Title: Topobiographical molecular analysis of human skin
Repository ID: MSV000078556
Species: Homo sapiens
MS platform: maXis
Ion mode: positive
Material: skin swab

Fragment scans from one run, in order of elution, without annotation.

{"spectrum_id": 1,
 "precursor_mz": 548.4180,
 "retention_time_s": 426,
 "mz_values": [545.874,546.378,546.875,537.864,333.186,450.277,538.359,537.374,188.100,307.155,137.094,133.085,352.261,471.323,111.075,177.108,342.214,356.141,543.377,127.148,199.123,283.171,323.263,545.313,102.070,254.140,243.156,286.284],
 "intensity_values": [1000,583,386,157,139,133,105,89,83,80,77,74,74,74,71,71,71,71,71,68,68,68,68,68,65,65,62,62]}

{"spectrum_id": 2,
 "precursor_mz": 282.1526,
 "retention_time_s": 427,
 "mz_values": [264.127,222.115,241.122,252.127,215.110,207.089,231.122,223.120,265.130,242.132,226.099,243.116,214.104,253.129,216.114,229.128,280.159,225.089,143.988,209.113,208.099,265.980,181.081,199.084,202.099,206.119,217.121,234.114],
 "intensity_values": [1000,694,538,381,375,296,233,211,160,106,100,98,83,79,77,71,65,60,56,56,54,54,52,52,52,52,52,52]}

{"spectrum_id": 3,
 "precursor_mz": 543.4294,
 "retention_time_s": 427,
 "mz_values": [534.883,535.392,538.362,537.365,177.108,537.861,532.738,436.782,287.140,215.141,117.092,535.887,295.682,298.156,377.214,133.086,353.251,380.237,541.803,134.095,327.765,510.000,532.146,331.174,350.015,399.268,295.730,409.093],
 "intensity_values": [1000,567,326,230,209,187,171,144,139,134,128,128,123,123,123,118,118,118,118,112,112,112,112,107,107,107,102,102]}

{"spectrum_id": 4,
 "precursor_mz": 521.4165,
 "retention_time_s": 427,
 "mz_values": [512.872,513.374,513.873,515.352,177.113,515.856,289.168,418.243,494.862,102.066,414.760,133.085,286.305,184.894,327.769,358.220,146.090,275.150,512.716,285.293,406.257,481.251,215.077,286.234,393.793],
 "intensity_values": [1000,987,716,475,210,210,204,173,173,167,160,154,154,148,148,148,142,142,142,136,136,136,130,130,130]}

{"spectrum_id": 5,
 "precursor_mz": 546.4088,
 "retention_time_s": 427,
 "mz_values": [543.897,543.397,534.885,535.384,544.396,537.365,535.893,544.905,133.086,439.249,210.125,537.855,204.151,254.140,437.771,537.457,330.228,526.865,222.137,538.877,113.138,166.088,199.120,475.290,531.271,177.112,305.749,396.263],
 "intensity_values": [1000,683,584,412,382,302,282,218,172,168,164,156,103,99,99,95,92,92,88,88,84,84,84,84,84,76,76,76]}

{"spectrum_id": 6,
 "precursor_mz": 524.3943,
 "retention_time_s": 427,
 "mz_values": [521.383,521.886,512.873,515.349,513.374,515.852,522.387,285.278,513.873,522.889,265.171,516.350,117.090,514.377,133.086,414.763,406.752,377.210,392.748,329.303,395.226,428.256,469.849,208.133,328.179,342.214,516.852,179.127],
 "intensity_values": [1000,946,783,505,478,468,217,177,177,177,164,157,151,137,134,130,124,107,97,94,94,90,90,87,87,84,84,80]}

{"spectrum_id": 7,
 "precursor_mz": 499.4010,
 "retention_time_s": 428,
 "mz_values": [490.860,491.357,493.337,133.086,491.859,493.835,494.343,395.227,482.346,295.689,285.283,421.243,371.783,403.231,124.080,319.194,393.245,448.325,478.860,482.836,493.426,177.116,254.134,419.221,223.152,266.061,352.246,384.237],
 "intensity_values": [1000,758,404,277,252,204,150,146,143,111,99,96,86,86,76,76,76,76,76,76,76,73,73,73,70,70,70,70]}

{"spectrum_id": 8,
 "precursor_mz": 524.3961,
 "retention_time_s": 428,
 "mz_values": [521.386,521.886,513.371,512.873,133.085,515.353,515.849,522.385,513.874,221.139,177.109,514.870,514.381,516.351,289.159,299.176,243.153,361.720,102.065,277.088,520.919,522.536,276.219,278.099,414.767,522.427,155.173,306.142],
 "intensity_values": [1000,735,643,625,456,412,353,353,217,169,162,154,129,125,107,99,92,92,88,88,88,88,85,85,85,85,81,81]}

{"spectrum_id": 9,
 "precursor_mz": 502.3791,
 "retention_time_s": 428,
 "mz_values": [499.371,491.361,490.859,499.874,493.840,493.337,491.860,500.374,494.341,492.368,384.236,243.151,131.071,232.131,133.085,177.112,199.124,330.243,221.136,421.240,342.214,406.251,317.703,377.217,124.084,352.263,353.718,394.298],
 "intensity_values": [1000,737,713,669,434,375,220,213,137,123,118,114,109,104,95,83,78,76,71,69,66,66,64,62,59,59,59,59]}

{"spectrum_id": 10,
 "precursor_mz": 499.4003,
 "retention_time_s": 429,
 "mz_values": [490.857,491.362,493.334,491.863,493.835,492.365,133.086,384.741,482.844,265.165,482.344,384.238,305.752,177.113,393.248,295.689,494.338,329.298,392.740,421.244,285.280,481.264,254.146,468.835,306.245,328.262,144.076,221.811],
 "intensity_values": [1000,597,429,173,166,113,87,87,84,71,69,66,63,61,61,60,60,58,58,52,50,50,48,48,45,45,44,44]}

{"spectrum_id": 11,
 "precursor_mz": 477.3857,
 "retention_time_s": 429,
 "mz_values": [468.844,469.344,471.327,471.821,469.848,177.109,370.737,133.085,472.823,470.342,373.715,285.272,373.215,427.310,274.184,197.225,265.157,404.273,461.318,470.836,471.423,163.978,309.224,317.746,371.233,469.125,308.229,309.693],
 "intensity_values": [1000,500,365,213,148,106,95,84,74,70,68,65,55,55,53,51,51,51,51,51,51,49,49,49,49,49,48,48]}

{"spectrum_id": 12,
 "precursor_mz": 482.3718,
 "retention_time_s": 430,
 "mz_values": [471.323,479.835,480.336,471.826,373.215,480.842,472.331,333.186,166.091,285.279,254.140,330.736,287.178,223.060,133.088,421.237,373.715,199.124,270.202,472.809,308.227,155.091,225.077,418.288,396.282,412.275,413.273,480.033],
 "intensity_values": [1000,842,711,371,265,227,182,179,165,165,158,151,148,141,120,110,107,93,93,93,89,86,86,86,82,82,82,82]}

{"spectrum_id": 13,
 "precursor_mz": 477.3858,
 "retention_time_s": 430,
 "mz_values": [468.846,469.346,471.324,469.848,133.086,362.227,471.825,373.213,370.734,221.136,377.214,460.330,330.238,470.354,472.322,134.089,371.786,188.102,373.715,421.237],
 "intensity_values": [1000,360,355,139,116,110,97,71,57,51,38,37,36,36,36,33,33,32,32,31]}

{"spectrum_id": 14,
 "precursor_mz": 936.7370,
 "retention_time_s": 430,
 "mz_values": [839.564,127.112,755.155,148.120,919.657,113.059,133.078,594.378,685.066,525.266,157.099,197.228,243.072,283.262,358.185,361.153,504.309,529.324,684.213,920.658,840.585],
 "intensity_values": [1000,542,500,479,479,458,438,438,438,417,396,396,396,396,396,396,396,396,396,312,271]}

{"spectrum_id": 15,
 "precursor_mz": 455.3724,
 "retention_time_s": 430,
 "mz_values": [446.833,447.334,449.309,449.812,447.835,330.239,351.203,438.316,340.207,133.086,351.707,333.188,450.316,453.305,243.154,252.160,254.197,352.239,438.821,124.080,189.012,377.221,285.283,373.196,112.083,199.134,301.232,440.333],
 "intensity_values": [1000,637,408,261,171,145,145,132,121,117,99,89,89,86,67,67,65,65,63,54,54,54,52,52,50,50,50,50]}

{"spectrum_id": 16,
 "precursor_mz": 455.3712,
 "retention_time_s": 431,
 "mz_values": [446.832,449.311,447.333,351.200,447.834,449.807,177.110,133.086,340.209,450.316,285.276,438.820,221.137,371.784,210.119,348.725,276.159,308.224,438.320,340.711,453.315,377.220,448.339,342.225,155.096,199.128,305.752,372.294],
 "intensity_values": [1000,526,452,189,147,140,139,114,102,73,71,69,58,57,56,56,54,52,52,50,50,48,46,42,37,37,37,37]}

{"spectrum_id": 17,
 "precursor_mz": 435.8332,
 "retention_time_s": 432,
 "mz_values": [427.296,427.798,329.187,424.818,433.329,425.826,428.298,177.111,133.084,329.688,243.155,318.197,210.115,285.277,426.315,425.321,124.080,318.701,306.249,221.136,340.212,228.067,265.163,418.341,428.809,433.836,434.275,340.711],
 "intensity_values": [1000,713,365,362,341,333,298,276,244,201,176,172,168,165,161,151,147,147,136,133,129,111,111,104,104,100,100,97]}

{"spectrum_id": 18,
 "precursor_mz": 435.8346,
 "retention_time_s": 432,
 "mz_values": [427.296,427.797,425.318,424.816,433.332,329.186,425.820,428.301,329.688,352.175,177.111,308.135,318.699,254.145,340.208,354.150,265.175,318.196,434.268,243.152,327.214,329.304,355.158,427.211,298.176,416.293,124.086,133.085],
 "intensity_values": [1000,595,540,416,416,230,220,213,165,165,155,151,141,131,124,124,107,96,96,93,93,93,89,89,86,86,82,82]}

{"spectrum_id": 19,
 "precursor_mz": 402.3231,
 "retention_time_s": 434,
 "mz_values": [166.086,120.081,167.086,103.053,371.223,139.040,356.292,95.088,283.175,152.987,221.131,135.115,220.209,327.193,107.049,121.085,127.114,133.085,205.012,249.163,252.154,107.086,124.075,131.047,147.048,149.060,229.113,385.285],
 "intensity_values": [1000,426,113,110,71,69,69,66,63,60,60,58,58,58,55,55,55,55,55,55,55,52,52,52,52,52,52,52]}

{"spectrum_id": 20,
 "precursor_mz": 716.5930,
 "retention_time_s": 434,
 "mz_values": [699.531,221.141,700.520,549.323,341.222,701.535,219.125,327.173,232.199,117.008,266.174,324.107,398.243,133.084,556.351,171.139,177.112,202.900,391.228,420.743,465.223,503.315,504.316,265.180,699.411],
 "intensity_values": [1000,559,471,412,368,368,353,353,338,323,323,323,309,294,294,279,279,279,279,279,279,250,235,221,221]}

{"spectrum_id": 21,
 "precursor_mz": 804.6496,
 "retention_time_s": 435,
 "mz_values": [787.576,133.088,278.693,682.524,327.186,514.756,266.171,583.277,757.336,293.147,305.304,799.264,800.670,197.222,311.199,413.277,794.443,309.184,285.273,788.583],
 "intensity_values": [1000,362,362,362,348,348,319,319,319,304,304,290,290,275,275,275,275,217,203,188]}

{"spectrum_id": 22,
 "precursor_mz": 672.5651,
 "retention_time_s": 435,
 "mz_values": [655.495,133.086,459.279,177.112,257.820,239.004,642.979,125.127,224.055,265.160,320.744,116.119,221.137,237.227,278.235,292.225,656.505,178.112,197.231,243.162,309.161,111.114,252.144,331.219,371.228,657.521],
 "intensity_values": [1000,247,240,207,187,173,167,160,153,153,153,147,140,140,140,140,140,133,133,133,133,127,127,127,120,120]}

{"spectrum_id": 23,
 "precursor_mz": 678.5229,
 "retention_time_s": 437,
 "mz_values": [365.132,675.538,169.073,366.141,337.095,674.518,274.207,338.107,437.230,482.269,674.445,184.896,658.500,307.254,347.257,133.085,187.073,209.049,287.177,105.032,349.219,674.817,479.094,191.109,244.140,329.216,676.362],
 "intensity_values": [1000,958,812,749,562,542,521,521,521,521,521,500,500,479,479,458,458,458,458,437,437,437,417,396,396,396,396]}

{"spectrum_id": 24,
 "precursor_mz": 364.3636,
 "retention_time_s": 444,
 "mz_values": [151.098,347.316,348.315,285.283,197.224,298.121,207.133,302.905,329.282,128.982,133.087,306.918,142.936],
 "intensity_values": [1000,863,258,210,177,177,169,161,161,153,153,153,113]}

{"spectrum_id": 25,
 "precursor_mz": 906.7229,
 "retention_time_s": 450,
 "mz_values": [890.629,561.287,296.229,483.372,622.505,177.106,435.299,464.837,133.083,221.142,312.994,337.106,868.393,889.643,169.194,365.134,573.508,656.642,754.155],
 "intensity_values": [1000,919,676,622,622,595,595,595,568,568,568,568,568,541,513,513,513,513,513]}

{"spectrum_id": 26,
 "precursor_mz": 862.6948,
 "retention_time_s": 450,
 "mz_values": [845.619,299.302,846.618,847.613,459.290,301.187,259.144,177.114,179.007,97.101,141.080,280.231,309.189,343.322,380.159,476.790,609.278,846.383,461.072,798.646,817.039],
 "intensity_values": [1000,714,653,633,511,490,470,429,429,408,408,408,408,408,408,408,408,408,388,388,388]}

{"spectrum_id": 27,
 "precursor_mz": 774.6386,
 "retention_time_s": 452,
 "mz_values": [141.113,758.575,133.080,397.238,265.161,442.267,610.589,669.503,323.153,340.228,698.495,277.258,461.863,485.071,769.802,757.570,547.346],
 "intensity_values": [1000,301,233,223,214,214,204,204,194,194,194,184,184,184,184,175,165]}

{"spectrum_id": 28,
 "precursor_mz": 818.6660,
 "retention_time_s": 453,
 "mz_values": [801.589,659.276,134.094,221.143,476.708,373.133,802.588,816.579,161.121,175.092,219.122,638.310,779.202,637.299,393.089,133.082,804.614,660.297],
 "intensity_values": [1000,476,429,429,429,397,365,349,318,318,302,302,302,286,270,254,238,222]}

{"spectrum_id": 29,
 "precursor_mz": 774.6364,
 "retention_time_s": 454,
 "mz_values": [757.561,758.572,299.299,133.084,227.203,249.104,211.243,543.354,219.122,368.173,723.355,759.576,170.197,561.606,343.348,387.333,184.885,408.305,603.321,617.249,711.242,760.535,763.032,177.113,221.144,547.335,441.265],
 "intensity_values": [1000,929,464,381,321,321,310,298,274,274,274,274,262,262,238,238,226,226,226,226,226,226,226,202,202,190,179]}

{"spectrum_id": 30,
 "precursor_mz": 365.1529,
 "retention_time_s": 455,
 "mz_values": [243.100,123.116,333.274,133.085,154.056,285.290],
 "intensity_values": [1000,818,818,637,637,637]}

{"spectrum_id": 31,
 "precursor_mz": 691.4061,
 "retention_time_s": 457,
 "mz_values": [571.418,591.436,676.404,546.746,251.110,142.971,151.031,259.115,309.274,210.186,386.289,675.383,687.501,112.047,264.840,337.099,424.331,444.184,575.333,611.164,619.340,634.384,641.317,572.417,688.553,287.145,365.130,589.433],
 "intensity_values": [1000,660,580,560,500,420,420,420,420,400,400,400,400,380,380,380,380,380,380,380,380,380,380,360,360,340,320,320]}

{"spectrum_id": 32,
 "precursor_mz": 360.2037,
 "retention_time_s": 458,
 "mz_values": [163.074,105.032,164.079,275.251,312.175,135.016,318.236,285.229,322.324,149.058,323.360,358.245,99.080,186.155,303.743,304.297],
 "intensity_values": [1000,342,180,72,72,69,69,66,66,63,63,63,57,57,57,57]}

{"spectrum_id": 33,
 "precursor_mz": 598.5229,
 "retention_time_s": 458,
 "mz_values": [301.211,581.462,371.221,133.087,221.136,177.112,302.217,583.471,283.169,417.207,575.486,190.118,471.267,582.462,206.136,309.187,343.316,596.279,211.236,127.146,538.111,567.411,111.119,546.375,548.361,195.126,205.109,298.231],
 "intensity_values": [1000,904,599,299,270,258,216,162,156,156,156,150,150,150,144,144,144,144,138,132,132,132,126,126,120,114,114,114]}

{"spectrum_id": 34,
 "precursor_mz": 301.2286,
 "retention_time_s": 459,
 "mz_values": [258.250,257.246,259.255,276.262,95.084,225.238,278.261,201.196,113.063,196.085,275.252,277.271,287.153,130.097,138.137,155.107,240.234],
 "intensity_values": [1000,402,196,176,118,113,113,108,103,98,98,98,98,93,93,83,83]}

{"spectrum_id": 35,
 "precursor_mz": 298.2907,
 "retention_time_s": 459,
 "mz_values": [257.247,275.258,258.250,239.236,109.102,240.240,276.260,103.075,123.115,259.252,101.057],
 "intensity_values": [1000,250,227,180,73,58,57,53,42,36,32]}

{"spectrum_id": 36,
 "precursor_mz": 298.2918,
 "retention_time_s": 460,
 "mz_values": [257.246,258.248,239.235,275.259,240.240,109.097,167.147,173.151,238.228,111.118,177.076,214.008,103.073,159.141,275.202,188.171,201.185,259.243,261.222,117.090,237.223,276.257],
 "intensity_values": [1000,298,254,165,142,118,95,92,90,78,78,64,61,58,58,55,55,55,55,52,49,49]}

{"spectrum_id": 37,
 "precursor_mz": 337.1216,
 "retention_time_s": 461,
 "mz_values": [258.255,292.137,294.224,181.128,239.239],
 "intensity_values": [1000,1000,954,864,818]}

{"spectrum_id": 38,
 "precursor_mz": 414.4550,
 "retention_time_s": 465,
 "mz_values": [396.420,397.423,378.404,397.350,188.127,166.083,132.107,107.069,247.879,399.435,403.790,412.413,124.115,137.128,299.258,187.025,398.435,120.077],
 "intensity_values": [1000,235,114,98,94,90,86,78,78,78,78,78,75,75,75,71,71,55]}

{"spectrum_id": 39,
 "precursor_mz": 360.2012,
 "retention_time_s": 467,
 "mz_values": [163.076,105.033,164.080,149.058,192.888,184.975,321.218,193.084,358.306,221.110,106.036,339.215],
 "intensity_values": [1000,404,286,88,69,66,66,63,63,60,47,38]}

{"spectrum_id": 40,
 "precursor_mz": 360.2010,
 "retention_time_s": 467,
 "mz_values": [163.074,105.034,164.080,101.063,165.082,303.174,251.050,296.058,106.035,339.224],
 "intensity_values": [1000,329,197,71,71,71,68,65,61,48]}

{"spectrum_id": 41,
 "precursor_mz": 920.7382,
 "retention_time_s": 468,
 "mz_values": [677.981,321.928,789.993,433.944,259.928,675.980,431.955,319.935,657.972,565.965,247.929,341.938,453.956,903.649,563.975,678.968,473.973,349.985,332.178,339.939,249.003,299.921,451.958,525.945,207.024,243.953,432.929,476.339],
 "intensity_values": [1000,567,524,364,278,251,235,225,225,214,203,193,193,193,187,166,160,155,150,150,144,144,139,139,134,134,134,128]}

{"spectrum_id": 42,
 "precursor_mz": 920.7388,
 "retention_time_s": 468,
 "mz_values": [789.993,677.974,321.930,678.966,247.935,565.960,342.920,250.911,453.949,545.957,451.953,245.937,175.983,474.947,318.924,807.994,229.922,317.936,319.940,436.948,433.941,248.913,166.021,429.961,677.593,454.931,111.116,465.021],
 "intensity_values": [1000,423,367,222,218,218,201,197,197,188,179,167,162,158,154,150,141,141,141,141,137,128,120,120,120,115,111,111]}

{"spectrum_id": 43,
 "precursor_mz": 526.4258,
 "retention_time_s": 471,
 "mz_values": [517.884,518.385,520.359,524.415,133.087,383.348,520.857,254.150,177.111,518.888,518.924,124.078,225.185,392.748,519.377,207.110,465.343,519.418,205.081,317.704,362.900,487.152,509.887,159.098,349.178,523.208,141.112,393.198],
 "intensity_values": [1000,760,692,538,496,325,299,256,231,231,231,205,205,197,188,179,179,179,171,171,171,171,171,162,162,162,145,111]}

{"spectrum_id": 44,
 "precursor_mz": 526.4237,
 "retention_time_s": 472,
 "mz_values": [517.883,518.383,518.885,524.416,393.218,520.353,520.862,303.213,382.310,520.302,475.572,177.112,379.292,156.185,350.271,422.339,465.343,509.370,298.186,524.687,315.790,362.230,481.255,517.336,270.840,395.234,521.361,524.298],
 "intensity_values": [1000,834,424,244,148,148,148,131,122,122,118,105,105,100,100,100,100,100,96,96,92,92,92,92,87,87,87,87]}

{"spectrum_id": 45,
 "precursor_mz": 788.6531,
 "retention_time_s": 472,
 "mz_values": [772.590,271.223,771.573,348.161,107.962,131.067,182.130,265.073,275.199,133.088,221.130,489.112,231.185,311.203,133.105,415.261,353.228,786.545,779.441],
 "intensity_values": [1000,861,778,639,611,611,611,611,611,583,555,555,528,528,500,500,416,416,361]}

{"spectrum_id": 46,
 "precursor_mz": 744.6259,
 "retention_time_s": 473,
 "mz_values": [727.557,117.092,365.152,232.181,161.119,341.740,387.933,192.944,270.287,349.249,367.224,368.883,551.233,434.831,503.319,741.543,107.967,133.087,357.334,712.118],
 "intensity_values": [1000,774,698,472,415,415,415,396,377,377,377,377,377,359,359,359,340,321,302,245]}

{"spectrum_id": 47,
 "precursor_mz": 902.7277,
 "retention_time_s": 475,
 "mz_values": [885.655,221.136,290.247,173.151,231.197,177.100,115.113,133.084,265.163,209.141,283.265,309.287,515.420,193.145,686.966,349.256,512.805,604.543,708.905,277.282,886.664,888.658,887.653,900.610],
 "intensity_values": [1000,587,540,476,444,413,381,365,365,333,333,333,333,318,318,302,302,302,302,238,238,238,206,206]}

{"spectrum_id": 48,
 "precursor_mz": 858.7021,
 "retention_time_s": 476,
 "mz_values": [841.622,133.090,855.645,826.625,834.550,336.858,520.900,297.061,779.501,319.784,806.864,840.274,842.621,274.164,342.913,568.349,772.451,177.109,339.319,481.277],
 "intensity_values": [1000,824,706,677,677,647,647,618,618,588,588,588,588,559,559,559,559,529,441,382]}

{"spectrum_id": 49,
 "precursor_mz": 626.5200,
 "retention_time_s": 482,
 "mz_values": [117.090,623.332,321.326,249.132,336.205,343.324,507.149,306.201,385.774,269.157,273.184,601.846,221.137,283.258,287.180,326.711,624.368,95.084,155.109,302.991,384.743,404.869,583.460,255.264,365.131,371.235,427.346,487.109],
 "intensity_values": [1000,1000,868,816,737,737,737,710,710,658,658,632,605,579,579,579,553,526,526,526,526,526,526,500,500,500,500,500]}

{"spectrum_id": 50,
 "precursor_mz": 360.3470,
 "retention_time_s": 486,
 "mz_values": [163.076,164.080,122.095,105.070,105.032,106.072,232.081,130.976,201.109,149.022,221.116,103.053],
 "intensity_values": [1000,216,207,204,151,68,68,65,62,59,59,52]}

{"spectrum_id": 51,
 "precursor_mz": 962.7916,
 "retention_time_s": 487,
 "mz_values": [173.151,922.006,454.949,283.124,182.914,116.111,381.261,211.034,938.518,961.103,287.183,289.237,561.398,585.761,803.924,895.499,922.997,946.726,945.720,960.692],
 "intensity_values": [1000,852,630,463,444,426,407,389,389,389,370,352,352,352,352,352,352,259,241,241]}
